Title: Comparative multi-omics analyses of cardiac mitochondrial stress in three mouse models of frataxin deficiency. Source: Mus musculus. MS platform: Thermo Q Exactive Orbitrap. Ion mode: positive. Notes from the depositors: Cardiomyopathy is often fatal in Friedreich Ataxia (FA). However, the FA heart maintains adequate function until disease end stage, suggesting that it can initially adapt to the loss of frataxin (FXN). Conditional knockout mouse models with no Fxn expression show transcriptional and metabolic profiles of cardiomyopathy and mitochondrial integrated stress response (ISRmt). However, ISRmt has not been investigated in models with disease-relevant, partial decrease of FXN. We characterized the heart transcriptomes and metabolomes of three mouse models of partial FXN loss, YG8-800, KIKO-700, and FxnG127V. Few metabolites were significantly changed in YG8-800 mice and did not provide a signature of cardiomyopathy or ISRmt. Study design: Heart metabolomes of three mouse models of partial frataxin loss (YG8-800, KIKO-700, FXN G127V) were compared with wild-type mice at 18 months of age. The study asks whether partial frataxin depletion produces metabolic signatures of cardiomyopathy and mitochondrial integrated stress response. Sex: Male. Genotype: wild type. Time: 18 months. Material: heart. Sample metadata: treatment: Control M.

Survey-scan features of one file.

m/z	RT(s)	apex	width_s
520.249	593	7.6e5	12
271.071	593	5.2e5	22
389.179	595	5.4e6	11
136.048	595	1.0e6	28
416.197	595	6.0e5	27
83.060	596	3.9e6	10
154.059	596	3.4e6	23
123.055	596	2.6e6	24
394.216	596	1.1e6	18
253.061	596	5.4e5	22
132.082	597	6.1e6	20
264.143	597	2.1e6	18
263.161	597	7.5e5	18
656.355	598	1.5e6	17
87.079	598	4.8e5	19
132.077	599	9.0e8	20
263.146	599	1.1e8	18
133.080	599	3.8e7	20
525.285	599	1.0e7	17
133.074	599	8.8e6	19
83.060	599	5.8e6	8
136.062	599	2.9e6	47
81.045	599	1.5e6	106
102.128	599	1.2e6	27
88.112	599	1.0e6	67
115.050	599	4.6e5	18
120.065	601	2.5e6	5
918.495	601	5.6e5	14
72.055	601	5.1e5	18
90.055	602	1.3e7	6
132.083	603	3.4e6	17
787.424	603	1.2e6	17
132.061	603	4.9e5	24
114.062	603	4.7e5	13
83.060	604	4.1e6	10
132.108	604	4.4e5	8
132.085	605	1.4e6	22
74.060	606	5.0e5	28
114.066	608	7.2e7	39
115.063	608	8.3e5	29
245.107	608	6.5e5	17
186.106	609	3.0e6	17
102.055	609	6.2e5	17
754.374	609	5.9e5	11
230.096	610	1.2e7	18
120.066	610	8.7e6	14
90.055	611	2.7e7	5
114.062	611	4.6e5	29
262.128	613	4.6e7	10
361.165	613	3.8e6	17
115.070	613	3.0e6	13
131.082	613	9.5e5	16
343.164	613	4.8e5	18
90.055	614	2.6e7	12
252.078	615	1.0e6	9
178.059	616	6.7e5	7
247.167	616	5.5e5	20
110.071	616	5.2e5	24
247.058	617	3.7e6	10
269.040	617	1.1e6	6
146.165	617	5.6e5	11
156.077	619	2.3e7	19
146.092	619	1.1e6	11
215.070	621	5.8e5	7
235.042	621	5.3e5	13
204.123	621	5.0e5	19
485.071	621	4.7e5	11
248.113	622	2.8e7	8
110.027	622	4.7e6	10
102.128	622	1.2e6	14
108.011	625	1.7e6	5
246.022	625	5.3e5	26
126.017	626	3.0e6	6
126.015	626	1.1e6	19
88.112	626	1.0e6	8
84.044	626	9.3e5	4
148.004	627	1.2e6	24
126.014	627	8.7e5	8
126.031	627	6.2e5	14
126.010	628	5.2e5	8
126.017	629	3.7e6	11
876.110	629	1.6e6	13
697.102	629	4.9e5	7
167.048	631	5.8e7	16
501.066	631	1.8e7	13
376.051	631	1.6e7	13
626.081	631	1.2e7	13
518.093	631	5.3e6	13
393.078	631	2.1e6	12
751.095	631	2.1e6	13
893.136	631	6.1e5	12
126.022	632	6.4e8	16
251.036	632	6.7e7	14
143.049	632	2.5e7	16
127.025	632	1.4e7	16
127.021	632	4.9e6	16
643.107	632	9.0e5	12
252.035	632	6.4e5	14
768.122	632	5.1e5	13
83.060	633	4.7e6	11
127.019	633	2.2e6	16
272.091	633	1.7e6	13
897.165	633	1.1e6	12
522.121	634	6.9e6	13
126.026	634	3.7e6	14
647.135	634	3.0e6	13
772.150	634	1.6e6	13
104.071	634	1.5e6	8
80.964	634	4.1e5	16
147.076	635	4.3e8	16
130.050	635	1.3e8	16
171.076	635	1.3e7	13
84.044	635	3.5e6	12
148.073	635	3.2e6	16
126.028	635	2.1e6	16
397.106	635	7.5e5	13
126.036	635	5.5e5	6
131.047	635	4.7e5	17
167.041	635	4.1e5	18
136.062	636	3.1e6	6
101.071	636	2.2e6	14
102.128	636	1.4e6	15
88.112	636	1.2e6	17
126.030	636	1.1e6	15
126.006	636	5.6e5	8
83.060	638	3.4e6	8
114.091	638	1.4e6	52
130.045	638	9.1e5	17
130.046	638	7.9e5	6
391.284	638	4.8e5	76
147.072	639	2.5e6	6
171.149	639	2.5e6	67
371.315	639	1.3e6	128
126.038	639	4.9e5	16
129.066	639	4.7e5	52
118.086	642	1.8e6	8
293.145	642	1.2e6	11
198.124	642	9.1e5	13
84.044	643	1.6e6	10
158.154	643	8.1e5	518
206.077	643	5.3e5	35
169.058	645	4.1e5	8
309.129	647	1.8e6	18
220.118	647	6.9e5	11
168.044	647	6.0e5	16
73.788	647	5.7e5	13
914.146	647	4.1e5	9
118.061	648	2.7e6	6
789.131	648	7.3e5	12
664.116	651	2.2e7	12
133.061	651	1.0e7	12
76.039	651	6.8e6	7
73.789	651	9.2e5	10
123.055	654	9.2e6	19
76.039	654	8.5e6	5
332.562	654	2.6e6	10
198.089	654	1.0e6	13
686.099	654	5.7e5	12
210.087	654	5.0e5	10
212.095	656	1.5e7	12
227.114	656	1.0e7	11
118.061	656	4.2e6	10
117.066	656	1.1e6	13
76.039	657	7.6e6	6
216.063	657	3.3e6	12
118.086	657	2.1e6	42
537.223	657	8.6e5	12
269.115	657	8.1e5	10
171.113	657	6.3e5	414
194.085	657	6.3e5	18
132.102	657	6.3e5	442
399.144	659	3.5e6	12
426.048	659	7.6e5	7
160.080	659	7.2e5	5
261.144	661	1.5e7	11
76.039	661	5.3e6	6
106.050	661	3.0e6	17
559.158	662	1.6e6	12
159.076	663	1.7e7	7
171.149	663	1.9e6	6
370.052	663	9.5e5	20
176.103	664	5.7e7	17
113.071	664	1.1e6	16
200.103	664	6.8e5	14
177.100	664	5.8e5	17
666.132	665	5.6e6	16
148.080	665	4.6e5	17
348.070	669	1.3e8	16
695.133	669	6.3e6	13
184.081	669	4.8e5	7
83.060	670	5.0e6	17
136.062	671	6.3e6	133
531.137	671	3.9e6	11
171.149	671	1.9e6	13
260.135	671	6.2e5	17
184.073	672	1.1e8	13
123.055	672	5.7e6	254
90.055	672	1.6e6	10
88.112	672	1.2e6	40
379.128	674	1.5e6	12
288.075	674	1.4e6	13
270.064	674	1.0e6	14
367.139	674	9.0e5	10
262.051	676	9.6e5	18
655.154	677	1.2e6	12
491.157	677	6.2e5	10
308.091	679	7.6e7	16
83.060	679	4.3e6	12
233.059	679	4.2e5	15
245.113	680	2.7e6	12
179.048	680	6.2e5	16
615.175	682	1.7e6	11
326.108	682	4.4e5	13
308.076	682	4.1e5	15
136.097	683	5.7e5	30
637.158	685	4.6e5	10
330.073	686	7.1e6	12
147.077	686	5.7e6	55
156.077	686	3.3e6	29
102.055	686	2.0e6	5
131.053	686	9.3e5	5
88.112	687	8.9e5	8
346.047	687	4.4e5	12
148.054	688	1.8e6	7
84.044	689	3.0e6	5
118.086	689	1.6e6	12
148.068	689	7.9e5	13
171.076	691	4.1e6	14
149.058	691	1.1e6	13
370.052	691	1.0e6	18
148.060	692	3.0e8	13
130.050	692	4.0e7	14
212.095	692	6.3e6	27
102.055	692	4.5e6	12
131.053	692	2.0e6	12
114.091	692	1.3e6	65
333.060	692	7.8e5	13
306.093	692	4.3e5	12
171.149	693	2.2e6	21
268.104	693	9.8e5	215
480.114	693	4.7e5	12
194.085	693	4.2e5	28
295.114	694	9.9e5	13
435.128	694	9.0e5	12
317.083	694	6.3e5	12
288.075	695	1.7e6	13
192.024	695	5.8e5	12
310.057	695	5.3e5	12
134.045	697	1.6e6	4
768.123	698	8.1e5	16
274.069	698	4.1e5	13
81.045	699	1.0e6	271
489.115	700	4.2e6	12
231.098	700	2.6e6	15
162.076	700	1.2e6	13
134.045	702	1.9e7	5
511.097	702	7.1e5	12
137.071	704	1.8e6	19
90.055	704	1.1e6	184
104.071	704	1.0e6	331
88.039	705	2.0e6	12
116.034	705	1.7e6	12
135.048	705	1.2e6	12
157.061	706	6.3e5	12
276.119	708	8.1e5	11
137.071	709	1.9e6	38
305.029	710	7.3e5	12
178.009	710	6.0e5	15
249.064	711	8.9e5	19
234.077	711	4.6e5	26
156.077	713	2.6e6	10
118.086	715	2.1e6	19
206.152	716	1.6e6	13
233.150	716	1.3e6	9
142.026	716	1.1e6	4
310.113	719	1.1e6	14
83.060	720	3.0e6	10
140.011	720	2.1e6	5
384.115	720	2.1e6	10
262.103	722	4.9e5	11
242.079	723	6.3e5	10
367.017	723	5.1e5	12
173.021	724	1.4e7	12
142.027	724	7.1e6	14
345.035	724	2.6e6	11
140.011	724	2.5e6	9
195.003	724	1.9e6	15
171.149	724	1.8e6	38
314.040	724	1.4e6	11
98.984	724	1.3e6	12
190.048	724	1.0e6	12
283.045	724	5.5e5	11
214.048	724	4.8e5	12
560.079	728	1.2e6	14
353.062	733	4.1e5	11
325.043	735	9.0e5	14
423.079	735	4.8e5	10
212.043	737	1.4e7	13
305.047	737	8.4e5	15
257.090	739	2.2e6	16
428.037	742	7.9e6	21
245.042	743	1.0e6	14
171.149	744	1.8e6	13
241.049	744	1.4e6	14
608.089	747	9.5e5	14
83.060	749	2.6e6	5
447.068	749	1.1e6	14
242.642	750	5.4e5	15
114.066	752	5.7e6	37
148.060	752	1.3e6	10
130.050	752	9.9e5	30
204.087	753	3.2e6	9
349.054	753	3.1e6	13
137.046	753	1.4e6	13
186.076	753	9.9e5	9
138.055	753	6.6e5	11
114.091	754	1.1e6	28
205.118	755	1.4e6	12
324.059	755	8.1e5	18
191.066	755	4.5e5	12
300.084	755	4.4e5	11
416.860	759	5.2e5	15
291.130	769	4.1e5	13
83.060	771	2.2e6	10
243.027	771	6.9e5	18
175.144	771	4.2e5	20
118.086	772	2.2e6	70
283.019	772	7.8e5	18
171.149	773	1.7e6	21
261.037	773	8.2e5	15
132.077	785	4.3e6	124
203.150	792	1.8e6	24
171.149	792	1.8e6	27
301.152	792	4.1e5	18
386.047	796	4.6e5	15
364.065	799	2.9e6	17
114.066	800	4.2e6	58
584.089	803	6.5e5	15
405.009	803	4.7e5	17
118.086	805	2.3e6	58
278.063	805	9.8e5	15
225.016	805	4.7e5	15
243.026	805	4.6e5	15
261.037	806	8.8e5	15
283.019	806	8.2e5	17
114.091	810	1.1e6	58
369.250	816	5.3e5	28
179.128	819	1.6e6	19
171.149	821	1.8e6	13
357.250	825	4.7e6	25
83.060	825	2.4e6	5
508.003	825	4.2e5	40
189.160	830	1.1e7	19
83.060	830	2.4e6	9
112.087	830	8.7e5	55
613.159	832	8.0e6	14
222.055	832	6.4e5	279
635.142	834	9.2e5	17
83.060	839	2.6e6	189
171.149	844	1.7e6	12
114.066	849	3.5e6	49
667.083	852	9.8e5	17
118.086	853	2.2e6	26
191.139	857	1.0e6	19
291.082	860	4.6e5	15
136.062	864	2.9e6	29
171.149	868	1.7e6	28
368.041	870	6.6e5	15
338.030	877	1.1e6	17
114.091	885	1.2e6	20
161.129	889	1.1e6	17
122.081	900	3.2e6	40
114.091	900	1.2e6	55
114.066	901	3.4e6	135
246.181	904	6.9e6	22
181.028	904	1.3e6	148
102.128	908	1.4e6	262
171.149	911	1.7e6	40
464.081	921	1.2e6	16
136.062	925	2.4e6	9
123.055	926	3.2e6	9
122.081	931	2.9e6	20
136.062	931	2.6e6	20
171.149	931	1.7e6	21
102.128	943	1.2e6	63
118.086	945	2.1e6	20
130.086	947	2.9e6	21
147.113	949	1.4e7	20
148.116	950	9.7e5	20
114.091	955	1.2e6	32
122.081	960	3.0e6	36
118.086	960	2.2e6	29
136.062	964	2.6e6	36
175.119	979	1.6e7	26
197.101	982	6.2e5	26
123.055	984	3.3e6	63
171.149	986	1.8e6	82
114.091	986	1.2e6	12
163.133	986	9.0e5	418
118.086	991	2.0e6	14
